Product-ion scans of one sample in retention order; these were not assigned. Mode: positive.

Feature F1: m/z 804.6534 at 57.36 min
183.9705(3) | 184.9671(1) | 186.0120(1)
605.6263(100) | 606.2720(3) | 619.6453(11)
635.6873(1) | 649.5983(4) | 663.6004(3)
745.5984(6) | 746.7454(7) | 747.5703(15)
761.5821(1)

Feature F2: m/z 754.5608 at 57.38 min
95.0852(3) | 120.9657(4) | 121.1011(3)
146.9821(2) | 164.0081(16) | 266.2834(4)
267.2875(5) | 364.2610(12) | 365.2639(18)
366.2662(9) | 389.3042(50) | 390.3077(100)
391.3106(74) | 591.5328(10) | 613.5126(15)
695.4996(5) | 711.4925(9) | 736.5527(2)

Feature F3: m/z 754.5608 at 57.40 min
163.9273(2) | 266.2533(4) | 267.2740(4)
268.3174(2) | 364.3097(78) | 365.3168(100)
366.3146(54) | 389.3481(23) | 390.3533(54)
391.3500(39) | 392.2926(3) | 571.6223(2)
613.6223(22) | 631.6591(2) | 695.5818(26)
711.5837(40) | 735.7087(4) | 736.6752(44)

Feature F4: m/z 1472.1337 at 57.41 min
604.6238(19) | 702.1212(19) | 709.6192(18)
721.6406(37) | 722.7689(100) | 725.6968(25)
747.6241(38) | 749.6155(24) | 750.6917(32)
752.6713(31) | 754.8234(45) | 764.9703(46)
767.7471(31) | 768.8124(46) | 770.6522(31)
906.8198(30) | 932.9388(18) | 1256.2992(17)

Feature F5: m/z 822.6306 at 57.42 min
183.9833(100) | 184.9534(10) | 185.9673(3)
508.4733(2) | 639.5650(9) | 681.6723(2)
762.7003(1) | 763.5690(47)

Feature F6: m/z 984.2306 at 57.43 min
341.0706(37) | 355.0654(43) | 371.1809(27)
382.1733(28) | 390.0913(26) | 489.0214(46)
537.3561(37) | 579.1140(30) | 637.2543(32)
711.2835(100) | 727.2875(59) | 768.6987(86)
776.7266(49) | 800.7197(42) | 933.3709(31)
949.3430(53) | 965.7910(28) | 966.7046(78)

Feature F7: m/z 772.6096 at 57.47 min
184.0292(100) | 185.0070(15) | 186.0214(4)
504.4124(3) | 505.4893(5) | 506.4301(3)
507.4972(2) | 508.5187(1) | 549.0897(2)
550.1804(4) | 596.0421(1) | 609.2226(1)
610.0731(4) | 683.1781(2) | 684.1374(11)
711.5859(3) | 712.6349(11) | 713.5665(3)

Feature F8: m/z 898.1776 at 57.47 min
687.1266(2) | 761.2241(2) | 773.0704(7)
774.2495(11) | 775.1586(32) | 789.1248(9)
790.1749(10) | 791.1403(55) | 838.5641(3)
848.4348(3) | 849.1995(12) | 862.9415(7)
865.2366(6) | 879.2111(3) | 880.4547(37)
881.2232(100) | 882.2291(3) | 883.0443(2)

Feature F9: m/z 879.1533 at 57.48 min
538.5187(5) | 577.9987(4) | 759.1431(8)
771.2492(12) | 772.2167(15) | 773.1702(100)
788.2372(8) | 789.1531(35) | 790.4080(5)
791.1406(11) | 791.9305(11) | 793.4189(5)
796.8514(8) | 819.8329(7) | 847.2288(15)
861.0344(23) | 861.7736(8) | 863.2762(5)

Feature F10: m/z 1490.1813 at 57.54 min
720.6373(2) | 744.6383(62) | 746.6089(100)
747.2295(2) | 758.6694(12) | 760.6709(11)
770.6281(2) | 829.6941(1) | 831.7566(1)
927.6564(9) | 929.6941(4) | 1431.1523(5)

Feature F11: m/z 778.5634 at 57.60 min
292.3246(2) | 294.3194(2) | 295.3140(3)
385.3094(21) | 386.3087(35) | 387.3013(21)
389.3355(31) | 390.3091(79) | 391.2499(1)
392.3337(80) | 393.3210(100) | 394.3325(48)
464.3911(5) | 465.4703(1) | 563.6888(2)
637.6495(3) | 759.6640(13) | 760.6517(39)

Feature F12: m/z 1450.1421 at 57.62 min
364.3011(1) | 385.4276(2) | 577.6483(2)
591.7056(2) | 604.7003(2) | 606.6160(1)
703.5645(3) | 705.7809(2) | 718.7223(3)
724.6171(5) | 732.7844(3) | 744.7585(1)
746.6714(78) | 747.7504(100) | 748.6926(87)
929.7351(3) | 970.9921(2) | 1309.2390(1)

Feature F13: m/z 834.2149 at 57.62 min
146.9816(2) | 147.0655(2) | 149.0446(5)
184.0730(14) | 207.0319(4) | 223.0634(27)
225.0425(9) | 266.9986(15) | 281.0507(39)
285.0092(21) | 297.0819(3) | 299.0610(22)
341.0172(25) | 355.0691(100) | 359.0279(15)
371.1005(5) | 429.0878(9) | 651.5322(3)

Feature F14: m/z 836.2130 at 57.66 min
184.0729(93) | 223.0633(39) | 225.0440(13)
266.9980(18) | 281.0506(48) | 282.0508(14)
283.0479(16) | 285.0086(24) | 287.0063(9)
299.0605(26) | 341.0172(25) | 342.0176(12)
343.0146(17) | 355.0691(100) | 356.0699(52)
357.0668(69) | 359.0280(11) | 361.0255(9)

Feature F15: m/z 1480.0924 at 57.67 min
392.4032(5) | 720.7156(19) | 732.5972(11)
733.6793(25) | 734.7090(49) | 746.6689(100)
747.7792(38) | 748.6930(26) | 760.6697(23)
761.7735(7) | 776.7101(10) | 777.6587(10)
778.6287(15) | 819.8593(4) | 917.9375(4)
929.8187(4) | 1421.2596(12) | 1480.1042(10)

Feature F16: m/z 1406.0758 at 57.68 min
339.2773(15) | 340.2613(12) | 341.2235(3)
364.2721(40) | 365.2606(22) | 366.2400(4)
561.5628(10) | 562.5903(13) | 563.5736(7)
684.5980(3) | 685.6203(5) | 686.5948(3)
702.5654(61) | 703.6115(100) | 704.6082(53)
924.8395(7) | 925.8553(28) | 926.8246(26)

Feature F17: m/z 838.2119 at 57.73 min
184.0324(100) | 355.0504(21) | 356.0754(20)
357.0818(42) | 371.0998(25) | 372.1213(27)
373.1076(55) | 374.1331(22) | 375.1376(17)
430.1635(17) | 431.1039(41) | 432.1119(18)
433.1317(22) | 446.1978(16) | 447.1649(36)
448.1666(22) | 449.1755(23) | 653.6428(17)

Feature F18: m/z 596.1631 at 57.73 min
147.0654(22) | 149.0447(51) | 167.0551(5)
207.0315(4) | 221.0841(88) | 225.0426(7)
239.0946(22) | 266.9986(69) | 281.0507(63)
285.0092(98) | 299.0610(37) | 326.9651(14)
339.0383(4) | 344.9758(13) | 355.0692(100)
400.9838(51) | 415.0360(8) | 418.9948(13)

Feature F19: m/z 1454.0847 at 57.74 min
95.0854(7) | 107.0843(3) | 109.1014(3)
125.0000(6) | 184.0728(100) | 185.0774(6)
205.0828(3) | 266.2832(9) | 279.2678(9)
339.2889(54) | 361.2730(5) | 363.2859(6)
364.2605(18) | 389.3039(51) | 507.2557(3)
637.7567(4) | 668.6879(3) | 1186.6926(3)

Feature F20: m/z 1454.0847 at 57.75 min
339.2475(5) | 361.2808(2) | 363.4241(2)
364.2587(25) | 389.2828(13) | 390.2421(5)
392.2627(7) | 561.6173(7) | 611.5469(10)
684.6415(2) | 702.5535(35) | 734.6424(5)
751.8692(11) | 752.6135(100) | 924.7700(11)
950.9086(2) | 952.9886(3) | 974.7482(16)

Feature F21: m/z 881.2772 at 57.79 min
281.0489(9) | 355.0989(44) | 356.1030(49)
357.0939(47) | 358.0918(26) | 430.2266(13)
431.1522(15) | 432.1417(10) | 446.1791(9)
447.1829(9) | 504.2113(12) | 505.1876(17)
506.1946(14) | 578.2446(9) | 579.3035(10)
580.1779(12) | 817.4346(37) | 818.2729(100)

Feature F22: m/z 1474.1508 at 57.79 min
364.3422(9) | 561.5969(11) | 629.6721(92)
630.6720(85) | 631.6025(61) | 744.7993(15)
746.6034(20) | 770.6246(100) | 771.5102(11)
772.5848(36) | 870.7300(9) | 885.4470(13)
907.9324(9) | 993.9673(18) | 1055.6893(8)
1209.8773(26) | 1413.0647(8) | 1456.3256(44)

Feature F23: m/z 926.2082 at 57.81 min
429.0780(2) | 431.1908(2) | 561.6314(7)
562.6382(18) | 586.5889(7) | 587.5266(5)
588.6387(2) | 757.1913(2) | 819.2612(5)
845.0897(24) | 859.1323(100) | 861.1716(12)
875.1287(2) | 876.4736(13) | 877.2106(71)
891.1735(73) | 907.9058(3) | 908.9239(2)

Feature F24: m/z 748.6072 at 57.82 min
124.9997(2) | 184.0731(100) | 185.0767(25)
186.0774(10)

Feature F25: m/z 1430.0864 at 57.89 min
292.3565(1) | 339.2874(18) | 364.2788(18)
390.2932(33) | 392.3814(1) | 462.4415(3)
561.6583(8) | 587.5919(14) | 684.7225(3)
702.5924(58) | 710.6348(4) | 726.8546(2)
728.5692(100) | 950.8154(41) | 1289.2490(1)

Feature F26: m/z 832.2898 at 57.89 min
149.0443(9) | 181.0459(4) | 184.0728(100)
220.8957(3) | 246.0880(6) | 266.9978(8)
280.2589(4) | 281.0504(22) | 285.0087(8)
299.0595(12) | 341.0164(24) | 355.0692(40)
359.0265(17) | 415.0388(6) | 429.0842(4)
497.0679(4) | 649.5218(4) | 736.3363(3)

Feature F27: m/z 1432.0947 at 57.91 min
339.3365(22) | 340.3405(16) | 364.2630(23)
365.2377(13) | 390.2809(49) | 391.2834(31)
392.3571(8) | 563.5421(13) | 588.6405(15)
702.5875(42) | 703.6151(64) | 704.5892(40)
728.6100(68) | 729.6543(100) | 730.6368(54)
950.8817(10) | 951.9034(40) | 952.8567(43)

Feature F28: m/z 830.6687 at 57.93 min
183.9887(39) | 184.9547(5) | 609.1470(19)
631.5915(87) | 645.7192(100) | 661.5618(6)
668.9257(16) | 689.6238(19) | 707.4919(5)
743.0513(38) | 757.7220(5) | 770.7349(7)
771.6132(67) | 772.7414(21) | 773.7193(5)
803.5186(5) | 812.6588(9) | 813.4327(5)

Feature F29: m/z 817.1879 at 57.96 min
95.0847(5) | 120.9657(22) | 146.9815(100)
164.0079(34) | 184.0728(96) | 185.0758(7)
307.2987(20) | 308.3015(6) | 611.5345(7)
633.5196(45) | 634.5226(17) | 653.5498(21)
654.5515(11) | 675.5303(68) | 676.5331(33)
728.9208(20) | 757.5123(58) | 758.5161(29)

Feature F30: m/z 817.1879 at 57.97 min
184.0610(5) | 623.1217(8) | 631.7396(5)
633.6057(3) | 675.6218(20) | 676.6457(10)
697.1515(10) | 710.4815(3) | 711.2057(31)
727.0619(14) | 729.0593(3) | 757.5889(100)
758.5832(49) | 773.5957(25) | 774.6114(13)
785.1563(9) | 798.7871(5) | 799.3890(7)

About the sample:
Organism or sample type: Homo sapiens
MS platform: LTQ Orbitrap Velos
Preparation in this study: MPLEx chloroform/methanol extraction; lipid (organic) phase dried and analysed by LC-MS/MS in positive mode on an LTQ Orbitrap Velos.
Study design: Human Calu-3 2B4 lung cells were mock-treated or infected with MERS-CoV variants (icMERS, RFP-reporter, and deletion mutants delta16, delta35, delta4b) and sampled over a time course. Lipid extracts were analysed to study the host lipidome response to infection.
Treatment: mock infection
Material: Calu-3 2B4 cells
Method: lipidomics, positive mode
Time: 24 hours
Data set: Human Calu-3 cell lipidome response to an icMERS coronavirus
